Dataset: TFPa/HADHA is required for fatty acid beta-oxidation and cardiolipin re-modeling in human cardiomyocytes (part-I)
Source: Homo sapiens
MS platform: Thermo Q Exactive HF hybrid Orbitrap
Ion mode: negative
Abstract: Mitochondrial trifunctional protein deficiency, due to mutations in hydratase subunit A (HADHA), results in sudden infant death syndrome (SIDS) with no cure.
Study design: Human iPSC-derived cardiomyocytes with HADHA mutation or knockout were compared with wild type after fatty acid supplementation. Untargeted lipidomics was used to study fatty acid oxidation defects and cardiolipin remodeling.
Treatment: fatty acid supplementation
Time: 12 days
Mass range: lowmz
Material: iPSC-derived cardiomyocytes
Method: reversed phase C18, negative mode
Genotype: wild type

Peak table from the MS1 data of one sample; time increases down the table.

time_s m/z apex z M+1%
504 243.9531 3.2e5 - -
504 222.0168 1.1e5 - -
505 749.9972 1.9e5 - -
505 212.0208 6.4e5 - -
506 122.0348 2.1e5 - -
506 749.4961 2.0e5 - -
506 508.3499 1.4e5 - -
507 121.9428 1.8e5 - -
507 208.3537 1.2e5 - -
507 439.2836 1.0e5 - -
507 291.0074 1.4e5 - -
507 194.9880 1.2e5 - -
508 117.9274 1.6e5 - -
508 822.6151 1.1e5 - -
508 116.9713 2.6e5 - -
508 212.9270 2.2e5 - -
508 211.2271 2.1e5 - -
508 919.6027 1.2e5 1 70
509 276.9916 2.2e5 - -
509 212.0933 2.5e5 - -
509 209.0040 1.8e5 - -
510 112.9844 7.0e5 - -
510 370.2439 1.7e5 - -
510 469.2658 1.2e5 - -
510 141.0522 1.6e5 - -
510 121.0283 1.4e5 - -
511 158.9381 2.2e5 - -
511 263.9500 2.0e5 - -
511 507.3755 2.1e5 - -
511 256.0830 1.3e5 - -
511 212.1340 4.9e5 - -
511 473.2828 1.7e5 - -
512 139.0059 5.6e5 - -
512 155.0704 1.4e5 - -
512 805.6246 1.9e5 - -
513 777.5934 1.7e5 - -
513 215.8960 1.4e5 - -
513 493.3601 2.2e5 - -
513 819.6404 2.1e5 1 66
513 255.0725 1.4e5 - -
513 339.2329 1.3e5 - -
514 212.9243 1.5e5 - -
514 239.0954 1.3e5 - -
514 273.9788 1.3e5 - -
514 465.3259 1.2e5 - -
515 212.0522 1.6e5 - -
515 605.4470 1.5e5 - -
515 212.1001 1.4e5 - -
515 737.4958 8.0e5 2 100
515 294.1796 1.6e5 - -
515 405.3042 1.2e5 - -
515 697.5997 8.5e5 1 51
515 212.0557 3.1e5 - -
515 272.0962 2.1e5 - -
515 420.3228 1.9e5 - -
515 345.1374 1.9e5 - -
515 212.0967 1.8e5 - -
515 687.5710 1.5e5 - -
515 115.0752 1.3e5 - -
515 212.0483 1.2e5 - -
515 763.5777 1.2e5 - -
515 577.4150 1.1e5 1 24
515 197.0479 1.1e5 - -
516 139.0059 5.6e5 - -
516 136.8905 3.6e5 - -
516 114.9351 2.9e5 - -
516 128.0342 1.2e5 - -
516 136.0505 1.1e5 - -
516 290.9689 1.1e5 - -
516 134.0712 1.1e5 - -
516 135.0348 1.7e5 - -
516 369.1590 1.3e5 - -
516 135.8937 1.3e5 - -
516 143.0352 1.1e5 - -
516 185.0463 1.1e5 - -
517 113.0596 1.2e5 - -
517 171.0664 1.3e5 - -
518 112.9844 7.4e5 - -
519 239.0594 1.9e5 - -
519 141.0521 1.6e5 - -
519 165.0400 1.4e5 - -
519 313.0786 1.1e5 - -
519 211.2300 1.3e5 - -
519 212.0151 5.9e5 - -
520 208.3511 1.5e5 - -
520 215.8974 1.4e5 - -
520 212.9244 1.2e5 - -
520 212.9280 1.5e5 - -
521 212.1288 7.2e5 - -
521 112.9844 8.2e5 - -
521 123.0552 1.2e5 - -
523 129.9747 1.6e5 - -
524 751.5069 1.0e5 - -
524 212.1325 7.8e5 1 10
524 212.0207 5.6e5 - -
525 112.9844 8.5e5 - -
525 212.0147 4.8e5 - -
526 750.5042 1.8e5 2 74
526 118.9683 1.1e5 - -
527 112.9844 8.9e5 - -
528 211.2271 1.6e5 - -
528 107.0238 1.5e5 - -
528 909.6990 2.0e5 1 63
528 145.0508 1.6e5 - -
528 899.6705 1.6e5 1 64
528 132.8667 1.1e5 - -
529 220.0197 2.6e5 - -
530 239.0953 1.2e5 - -
530 212.1287 7.0e5 - -
531 493.3604 1.5e5 - -
531 394.2882 1.1e5 - -
531 158.9382 2.1e5 - -
531 122.0348 1.9e5 - -
531 796.5995 1.0e5 1 43
532 212.9253 1.8e5 - -
533 115.0753 1.2e5 - -
533 157.0861 1.2e5 - -
533 725.4956 4.3e5 2 78
533 136.8906 1.4e5 - -
533 171.0665 1.3e5 - -
533 282.2520 1.1e5 - -
534 101.9325 9.4e5 1 8
534 134.8935 3.7e5 - -
534 108.0191 1.3e5 - -
534 263.9500 1.3e5 - -
534 146.0349 1.1e5 - -
534 212.1001 1.4e5 - -
534 208.3513 1.4e5 - -
535 139.0060 8.6e5 - -
535 212.0154 5.7e5 - -
535 739.0057 3.7e5 2 50
535 102.9307 3.0e5 - -
535 157.0509 2.1e5 - -
535 805.6251 1.8e5 - -
535 118.0035 1.4e5 - -
535 473.2823 1.2e5 - -
535 297.2436 1.2e5 - -
535 822.6160 1.2e5 - -
535 128.0342 1.1e5 - -
535 345.1374 1.1e5 - -
535 778.5965 1.0e5 - -
535 359.1535 1.5e5 - -
535 273.9787 1.2e5 - -
536 738.5035 3.5e5 1 53
537 370.2441 2.4e5 - -
537 751.5117 1.1e5 2 91
537 203.0228 1.0e5 - -
538 212.0524 1.4e5 - -
538 239.0595 1.1e5 - -
538 333.1556 1.0e5 - -
539 139.0060 4.1e5 - -
539 212.9275 2.2e5 - -
539 211.2269 2.1e5 - -
539 160.9787 1.3e5 - -
540 116.9197 2.9e5 - -
540 212.0492 1.2e5 - -
540 212.0151 4.7e5 - -
540 245.0680 1.5e5 - -
542 112.9844 9.9e5 - -
542 158.9381 1.8e5 - -
542 705.5540 1.0e5 - -
543 439.2837 1.0e5 - -
544 316.9846 1.0e5 - -
544 212.0156 6.6e5 - -
544 215.8986 1.5e5 - -
545 212.0211 6.7e5 - -
546 212.0557 2.1e5 - -
547 208.3541 1.1e5 - -
547 172.9935 1.1e5 - -
548 297.2436 1.1e5 - -
548 116.9713 3.3e5 - -
549 725.6316 4.5e5 1 37
549 715.6028 1.2e5 - -
549 739.6473 6.1e5 1 65
549 171.1018 1.4e5 - -
549 493.3592 1.1e5 - -
549 920.6053 1.1e5 - -
551 212.1280 5.2e5 - -
551 795.5961 1.3e5 - -
551 212.0516 1.1e5 - -
551 211.2286 1.9e5 - -
551 212.1001 1.1e5 - -
552 101.9325 1.0e6 - -
552 128.0342 1.0e5 - -
552 919.6025 1.4e5 - -
553 212.0181 7.4e5 - -
553 727.0056 1.1e5 - -
553 212.1339 5.8e5 - -
554 121.0283 1.7e5 - -
554 255.0728 1.4e5 - -
554 739.5114 1.2e5 2 76
554 171.0666 1.1e5 - -
555 137.0345 1.1e5 - -
555 806.6277 1.2e5 - -
556 141.0522 2.0e5 - -
556 215.8994 1.5e5 - -
556 383.1746 1.4e5 - -
556 239.0953 1.1e5 - -
556 294.1794 1.0e5 - -
556 212.0155 6.9e5 - -
